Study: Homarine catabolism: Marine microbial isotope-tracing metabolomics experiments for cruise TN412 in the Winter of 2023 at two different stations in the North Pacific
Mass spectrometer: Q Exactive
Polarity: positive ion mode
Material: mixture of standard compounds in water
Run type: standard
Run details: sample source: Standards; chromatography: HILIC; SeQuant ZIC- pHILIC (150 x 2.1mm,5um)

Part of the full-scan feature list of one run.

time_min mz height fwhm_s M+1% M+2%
0.67 82.538 7.4e4 8 - -
0.67 198.185 3.8e4 62 - -
0.67 239.149 3.1e4 19 - -
0.68 112.175 5.7e4 16 - -
0.70 195.088 4.1e4 15 - -
0.70 383.218 3.6e4 15 - -
0.70 284.206 3.2e4 12 - -
0.70 65.027 2.8e4 22 - -
0.70 332.869 2.7e4 7 - -
0.71 140.082 1.1e5 6 - -
0.71 154.097 4.7e4 7 - -
0.71 68.050 3.7e4 31 - -
0.71 89.080 2.6e4 7 - -
0.73 310.061 4.6e4 64 - -
0.73 255.075 3.7e4 18 - -
0.74 286.212 6.1e4 61 - -
0.76 484.898 3.6e4 12 - -
0.79 112.421 3.9e4 14 - -
0.81 141.113 3.2e4 66 - -
0.82 137.082 1.1e5 5 - -
0.82 136.087 7.2e4 13 - -
0.82 288.113 4.9e4 24 - -
0.82 152.082 3.6e4 8 - -
0.82 82.053 3.4e4 22 - -
0.82 107.061 3.1e4 10 - -
0.84 157.170 4.8e4 58 - -
0.84 112.200 3.7e4 62 - -
0.84 358.201 3.6e4 17 - -
0.85 95.024 1.3e5 104 - -
0.85 86.061 1.2e5 25 - -
0.85 226.053 2.8e4 15 - -
0.85 149.117 2.7e4 11 - -
0.87 112.025 3.3e4 41 - -
0.87 91.042 2.9e4 15 - -
0.87 420.145 2.5e4 17 - -
0.88 106.053 3.0e4 13 - -
0.88 124.044 3.0e4 23 - -
0.88 315.301 3.0e4 55 - -
0.88 158.154 2.6e4 7 - -
0.88 431.384 2.6e4 6 - -
